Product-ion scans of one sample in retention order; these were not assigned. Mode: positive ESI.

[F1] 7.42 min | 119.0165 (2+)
[55.019, 9999]
[119.016, 2173]
[90.159, 215]

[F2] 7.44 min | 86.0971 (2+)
[86.097, 9999]
[78.655, 862]
[78.624, 793]
[82.098, 755]
[89.902, 728]
[82.159, 651]
[70.695, 640]
[82.192, 637]
[72.160, 627]
[78.631, 594]
[78.677, 591]
[96.224, 589]
[94.310, 535]
[68.350, 467]

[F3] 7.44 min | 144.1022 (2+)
[144.102, 9999]
[58.066, 754]
[84.081, 570]
[98.097, 494]
[98.061, 144]
[55.055, 58]
[70.066, 57]
[96.222, 53]

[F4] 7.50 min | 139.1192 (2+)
[92.111, 9999]
[139.119, 688]
[81.045, 439]
[55.019, 286]
[122.072, 243]
[73.029, 219]

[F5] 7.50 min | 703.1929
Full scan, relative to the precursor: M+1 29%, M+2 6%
[363.090, 9999]
[271.043, 292]
[317.085, 221]

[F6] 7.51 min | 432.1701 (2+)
[397.134, 9999]
[415.254, 2389]
[379.124, 1872]
[57.034, 697]
[213.040, 614]
[361.113, 554]
[287.076, 503]
[89.061, 490]
[415.154, 427]
[133.086, 413]
[68.998, 398]
[75.045, 319]
[185.045, 298]
[167.092, 261]
[143.034, 204]
[111.008, 201]

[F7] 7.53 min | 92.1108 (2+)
[92.111, 9999]
[77.829, 3156]
[77.762, 2763]
[81.321, 2043]
[85.220, 1891]
[70.697, 1828]
[81.519, 1798]
[77.789, 1789]
[107.884, 1784]
[77.776, 1772]
[74.527, 1766]
[71.459, 1742]
[98.120, 1638]
[77.976, 1636]
[89.094, 1577]
[89.155, 1560]
[89.234, 1556]
[77.824, 1532]
[74.637, 1529]
[77.905, 1495]
[86.365, 1432]
[59.848, 1431]

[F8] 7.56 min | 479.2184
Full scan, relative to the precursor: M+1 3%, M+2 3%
[139.119, 9999]
[92.111, 4360]
[479.220, 1681]

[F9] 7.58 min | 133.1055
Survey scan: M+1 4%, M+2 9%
[87.100, 9999]
[86.097, 2145]
[133.106, 1212]

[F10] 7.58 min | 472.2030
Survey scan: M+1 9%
[132.102, 9999]
[86.097, 3567]
[472.203, 1737]

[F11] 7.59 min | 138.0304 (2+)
[91.108, 9999]
[56.022, 6196]
[74.033, 5248]
[73.029, 2693]
[55.019, 2632]
[120.020, 2612]
[65.006, 1182]
[85.885, 1025]
[99.030, 903]
[152.883, 888]
[78.584, 881]
[77.939, 865]
[131.076, 862]
[94.253, 827]
[86.360, 799]
[94.494, 794]
[96.222, 765]
[72.302, 728]
[78.606, 695]
[90.034, 688]
[85.910, 687]
[89.923, 685]

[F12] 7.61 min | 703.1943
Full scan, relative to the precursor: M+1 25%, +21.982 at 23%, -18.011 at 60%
[363.090, 9999]
[271.042, 279]
[317.085, 211]

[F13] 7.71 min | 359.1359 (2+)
[324.101, 9999]
[288.080, 3403]
[306.091, 2763]
[68.998, 1756]
[57.034, 1128]
[278.096, 848]
[186.048, 831]
[204.058, 770]
[214.042, 760]
[143.034, 572]
[232.054, 562]
[75.045, 559]
[70.001, 489]
[144.037, 487]
[300.366, 486]
[203.055, 472]
[87.008, 458]
[111.008, 427]
[185.045, 421]
[58.038, 403]
[323.096, 360]
[359.136, 342]

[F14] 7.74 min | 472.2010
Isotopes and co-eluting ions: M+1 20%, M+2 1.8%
[132.102, 9999]
[86.097, 4641]
[472.202, 1505]
[323.098, 416]

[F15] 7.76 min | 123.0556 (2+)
[81.045, 9999]
[123.056, 9638]
[95.061, 4567]
[68.050, 478]
[54.035, 209]

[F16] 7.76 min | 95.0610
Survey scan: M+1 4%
[95.061, 9999]
[68.050, 1609]
[81.949, 125]
[75.020, 113]
[71.977, 98]

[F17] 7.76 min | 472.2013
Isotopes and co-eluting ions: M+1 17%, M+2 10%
[132.102, 9999]
[86.097, 4787]
[472.203, 1738]
[323.096, 417]

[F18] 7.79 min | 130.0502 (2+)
[84.081, 9999]
[84.045, 9745]
[130.050, 2496]
[56.050, 242]

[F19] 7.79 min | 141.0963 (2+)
[123.056, 9999]
[81.046, 5170]
[95.061, 2226]
[68.050, 230]

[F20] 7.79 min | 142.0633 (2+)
[124.059, 9999]
[82.049, 3159]
[81.045, 1924]
[96.064, 1921]
[82.043, 591]
[95.061, 359]

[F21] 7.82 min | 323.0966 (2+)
[305.087, 9999]
[323.097, 8656]
[68.998, 4897]
[57.034, 4487]
[287.076, 4370]
[185.045, 3842]
[231.050, 2656]
[75.045, 2486]
[111.008, 2314]
[143.034, 2065]
[213.040, 1922]
[129.018, 1905]
[203.056, 1723]
[139.003, 1623]
[157.013, 1315]
[277.092, 1312]
[103.040, 1217]
[141.055, 1178]
[261.097, 1161]
[113.024, 884]
[187.060, 594]
[85.029, 515]

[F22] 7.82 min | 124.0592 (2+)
[124.059, 9999]
[82.049, 7211]
[96.064, 3703]
[81.046, 3291]
[82.043, 1157]
[95.061, 901]
[68.050, 171]
[69.054, 156]
[78.797, 150]
[86.120, 149]

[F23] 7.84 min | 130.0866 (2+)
[84.082, 9999]
[84.045, 4035]
[130.087, 3486]
[56.050, 241]

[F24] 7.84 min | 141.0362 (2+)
[123.056, 9999]
[81.046, 4677]
[95.061, 1982]
[68.050, 244]

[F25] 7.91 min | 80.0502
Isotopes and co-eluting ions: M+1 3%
[80.050, 9999]
[53.040, 149]

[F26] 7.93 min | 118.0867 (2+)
[118.087, 9999]
[58.066, 1714]
[59.074, 1345]
[72.082, 507]
[107.873, 69]
[85.945, 57]
[55.055, 57]
[77.938, 55]
[78.681, 55]
[86.053, 53]

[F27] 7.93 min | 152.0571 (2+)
[152.057, 9999]
[135.030, 1290]
[110.035, 868]
[73.066, 665]
[134.060, 660]
[135.102, 319]
[128.046, 266]
[59.050, 234]
[77.795, 98]
[89.060, 96]
[107.876, 92]
[55.030, 92]
[81.448, 92]
[82.041, 90]
[109.052, 89]
[85.193, 87]
[96.223, 85]
[77.905, 81]
[81.413, 79]
[93.390, 76]
[81.356, 75]
[86.361, 75]

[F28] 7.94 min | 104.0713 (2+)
[86.061, 9999]
[104.071, 4265]
[58.066, 3427]
[87.045, 3310]
[78.471, 3305]
[121.774, 3213]
[78.546, 2771]
[57.034, 2663]
[75.168, 2558]
[78.408, 2558]
[72.070, 2541]
[75.093, 2510]
[86.355, 2408]
[75.163, 2406]
[69.179, 2392]
[72.035, 2380]
[85.716, 2345]
[72.053, 2312]
[85.850, 2263]
[75.089, 2215]
[94.250, 2207]
[78.465, 2206]

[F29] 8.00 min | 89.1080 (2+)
[72.082, 9999]
[72.045, 373]

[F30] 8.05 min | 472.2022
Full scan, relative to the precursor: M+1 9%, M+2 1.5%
[132.102, 9999]
[86.097, 5366]
[472.203, 1312]
[69.071, 876]
[323.098, 249]

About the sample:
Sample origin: Homo sapiens
Mass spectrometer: Thermo Q Exactive HF hybrid Orbitrap
Time: infancy
Material: feces
Clinical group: not peanut allergic (tolerant)
Sample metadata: chromatography: HILIC; SeQuant ZIC-pHILIC (150 x 2.1 mm,5um); allergic infant: Tolerant infant
Title: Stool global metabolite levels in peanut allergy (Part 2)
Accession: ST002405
